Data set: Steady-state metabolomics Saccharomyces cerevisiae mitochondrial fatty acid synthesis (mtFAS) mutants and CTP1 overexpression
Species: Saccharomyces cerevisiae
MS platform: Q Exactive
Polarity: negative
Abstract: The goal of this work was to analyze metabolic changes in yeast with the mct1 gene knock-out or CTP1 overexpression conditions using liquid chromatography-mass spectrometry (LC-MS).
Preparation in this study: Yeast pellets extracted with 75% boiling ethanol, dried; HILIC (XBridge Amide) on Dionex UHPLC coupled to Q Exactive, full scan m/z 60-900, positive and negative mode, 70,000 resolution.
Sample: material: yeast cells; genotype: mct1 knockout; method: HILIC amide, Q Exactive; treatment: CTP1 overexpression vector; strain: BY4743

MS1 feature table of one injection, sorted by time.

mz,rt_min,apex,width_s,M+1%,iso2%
143.036,4.93,7.2e6,3,-,-
95.025,4.93,6.6e6,3,-,-
147.031,4.93,6.4e6,3,-,-
159.031,4.93,6.3e6,4,-,-
170.047,4.93,6.3e6,3,-,-
108.021,4.93,5.7e6,3,-,-
117.021,4.93,5.0e6,3,-,-
141.021,4.93,4.0e6,2,-,-
238.085,4.93,3.8e6,1,-,-
136.892,4.95,1.0e7,2,-,-
538.315,4.99,1.2e7,5,30,-
685.350,5.00,5.1e6,12,-,-
155.037,5.01,1.0e7,1,-,-
120.021,5.01,7.1e6,1,-,-
108.021,5.01,5.9e6,1,-,-
107.038,5.01,5.4e6,1,-,-
141.021,5.01,4.9e6,1,-,-
104.026,5.01,4.2e6,1,-,-
132.021,5.01,3.6e6,1,-,-
136.892,5.03,1.1e7,1,-,-
134.043,5.03,1.0e7,4,-,-
90.010,5.04,1.9e7,2,-,-
141.021,5.04,3.5e6,2,-,-
82.030,5.05,4.0e6,3,-,-
116.929,5.07,9.8e6,17,-,-
136.892,5.08,1.3e7,1,-,-
170.024,5.08,1.1e7,1,-,-
82.030,5.10,4.6e6,4,-,-
136.892,5.11,6.7e6,1,-,-
134.043,5.12,1.3e7,3,-,-
96.960,5.12,6.3e6,35,-,-
628.368,5.12,5.6e6,6,-,-
90.010,5.15,2.0e7,3,-,-
146.036,5.15,1.3e7,4,-,-
136.892,5.15,1.0e7,1,-,-
211.074,5.15,6.3e6,3,-,-
170.047,5.15,6.3e6,4,-,-
182.047,5.15,6.0e6,4,13,9
143.036,5.15,5.7e6,3,-,-
147.031,5.15,5.6e6,3,-,-
159.031,5.15,5.3e6,3,-,-
135.895,5.15,3.7e6,2,-,-
82.030,5.16,3.8e6,2,-,-
136.892,5.19,9.0e6,1,-,-
141.021,5.19,3.5e6,3,-,-
627.364,5.19,1.6e7,3,-,-
172.063,5.21,2.1e7,1,8,-
92.026,5.21,2.0e7,5,-,-
116.026,5.21,1.5e7,1,8,-
146.036,5.21,1.5e7,1,-,-
122.036,5.21,1.5e7,1,-,-
107.025,5.21,1.2e7,1,-,-
89.015,5.21,1.1e7,1,-,-
155.037,5.21,1.0e7,1,-,-
184.063,5.21,9.4e6,1,-,-
143.036,5.21,8.1e6,1,-,-
173.047,5.21,7.9e6,2,-,-
120.021,5.21,7.9e6,1,-,-
196.063,5.21,7.6e6,2,15,-
182.047,5.21,7.3e6,1,-,-
159.031,5.21,7.1e6,1,-,-
119.025,5.21,7.0e6,1,-,-
106.045,5.21,6.9e6,1,-,-
147.031,5.21,6.9e6,1,-,-
156.057,5.21,6.3e6,2,-,-
108.021,5.21,6.2e6,1,-,-
95.025,5.21,6.2e6,1,-,-
117.021,5.21,6.1e6,1,-,-
170.047,5.21,5.7e6,1,-,-
82.030,5.21,4.9e6,1,-,-
205.073,5.21,4.8e6,1,-,-
188.058,5.21,4.7e6,2,-,-
141.021,5.21,4.6e6,1,-,-
104.026,5.21,4.6e6,1,-,-
200.058,5.21,4.2e6,2,-,-
158.036,5.21,4.0e6,1,-,-
99.020,5.21,3.8e6,1,-,-
164.047,5.21,3.7e6,2,-,-
144.044,5.21,3.6e6,1,-,-
135.045,5.23,1.7e7,20,-,-
114.056,5.23,1.1e7,5,-,-
92.026,5.24,1.7e7,1,-,-
82.030,5.24,3.8e6,2,-,-
136.892,5.25,1.6e7,1,-,-
135.035,5.25,7.5e6,3,-,-
120.021,5.25,5.9e6,5,-,-
233.972,5.25,5.8e6,1,-,-
135.895,5.25,5.3e6,3,-,-
116.929,5.26,1.6e7,9,-,-
90.010,5.26,2.1e7,3,-,-
106.045,5.26,5.0e6,2,-,-
141.021,5.26,3.8e6,3,-,-
170.047,5.27,5.1e6,5,-,-
82.030,5.27,3.9e6,4,-,-
134.051,5.30,2.0e7,2,-,-
136.892,5.31,1.2e7,1,-,-
233.972,5.31,6.7e6,2,-,-
135.895,5.31,3.7e6,2,-,-
135.035,5.33,1.4e7,4,-,-
107.038,5.35,4.1e6,2,-,-
82.030,5.35,3.7e6,3,-,-
136.892,5.35,1.2e7,2,-,-
117.021,5.35,5.0e6,2,-,-
234.956,5.37,9.5e6,1,-,-
136.892,5.37,8.8e6,2,-,-
279.039,5.37,8.4e6,1,13,-
146.056,5.37,4.1e6,1,-,-
90.010,5.38,1.7e7,1,-,-
122.036,5.38,1.4e7,3,-,-
116.026,5.38,1.2e7,1,-,-
89.015,5.38,8.2e6,2,-,-
155.037,5.38,7.1e6,1,-,-
149.047,5.38,6.1e6,2,-,-
158.047,5.38,5.7e6,1,-,-
143.036,5.38,5.6e6,1,-,-
182.047,5.38,5.4e6,2,-,-
170.047,5.38,4.5e6,1,-,-
117.021,5.38,4.1e6,1,-,-
107.038,5.38,4.1e6,1,-,-
106.045,5.38,3.9e6,1,-,-
172.063,5.40,1.9e7,2,-,-
146.036,5.40,1.3e7,2,-,-
136.892,5.40,1.1e7,2,-,-
120.021,5.40,6.6e6,2,-,-
211.074,5.40,5.9e6,1,-,-
147.031,5.40,5.8e6,2,-,-
252.100,5.40,5.0e6,2,-,-
117.021,5.40,4.9e6,1,-,-
108.021,5.40,4.5e6,1,-,-
164.047,5.40,4.0e6,2,-,-
223.074,5.40,3.9e6,2,-,-
188.058,5.40,3.8e6,2,-,-
190.074,5.40,3.7e6,3,-,-
111.020,5.40,3.5e6,12,-,-
90.010,5.41,2.0e7,1,-,-
133.052,5.41,1.7e7,1,-,-
82.030,5.41,5.4e6,3,-,-
110.036,5.41,4.5e6,1,-,-
104.026,5.41,4.1e6,1,-,-
293.052,5.42,3.5e6,2,-,-
279.039,5.42,6.9e6,3,-,-
630.363,5.43,4.4e6,2,35,-
82.030,5.43,3.8e6,1,-,-
90.010,5.43,2.0e7,1,6,-
133.052,5.43,1.4e7,1,-,-
146.036,5.43,1.2e7,1,7,-
89.015,5.43,9.2e6,1,-,-
155.037,5.43,7.6e6,1,-,-
147.031,5.43,6.2e6,1,-,-
120.021,5.43,6.0e6,1,-,-
159.031,5.43,6.0e6,1,-,-
182.047,5.43,5.9e6,1,-,-
158.047,5.43,5.8e6,1,-,-
108.021,5.43,5.0e6,1,-,-
170.047,5.43,4.4e6,1,-,-
117.021,5.43,4.2e6,1,-,-
158.036,5.43,3.5e6,2,-,-
111.020,5.44,3.4e6,14,-,-
238.085,5.44,3.4e6,2,-,-
134.895,5.44,1.0e7,2,-,-
134.051,5.45,1.3e7,2,10,-
134.051,5.48,8.8e6,3,-,-
136.035,5.48,1.9e7,9,-,-
243.062,5.48,1.6e7,12,-,-
90.010,5.49,2.1e7,1,-,-
141.021,5.49,4.5e6,2,-,-
121.028,5.49,3.7e6,2,-,-
136.892,5.50,7.8e6,1,-,-
234.956,5.51,6.3e6,2,-,-
116.929,5.52,1.8e7,21,-,-
170.047,5.52,5.5e6,2,-,-
117.021,5.52,4.7e6,1,-,-
82.030,5.52,4.3e6,3,-,-
106.045,5.54,5.7e6,2,-,-
82.030,5.54,4.8e6,7,-,-
629.351,5.55,1.9e7,13,-,-
528.286,5.55,1.8e7,11,27,-
530.283,5.57,5.9e6,11,-,-
92.029,5.57,3.5e6,18,-,-
134.895,5.58,1.3e7,1,-,-
234.956,5.58,1.1e7,2,-,-
279.039,5.58,9.1e6,2,12,-
538.315,5.59,1.5e7,14,29,-
136.035,5.60,2.0e7,13,-,-
90.010,5.61,1.6e7,1,-,-
136.028,5.62,5.2e6,17,-,-
107.045,5.64,2.2e7,5,-,-
108.021,5.64,4.6e6,2,-,-
91.030,5.64,1.5e7,2,-,-
82.030,5.65,3.9e6,2,-,-
479.297,5.67,8.3e6,13,-,-
234.956,5.68,8.0e6,1,-,-
134.895,5.68,6.8e6,2,-,-
82.030,5.69,4.7e6,1,-,-
155.037,5.69,5.3e6,2,-,-
234.956,5.70,4.4e6,3,-,-
293.052,5.71,4.0e6,2,14,-
82.030,5.72,3.9e6,3,-,-
90.010,5.72,1.7e7,1,-,-
146.036,5.72,1.1e7,2,-,-
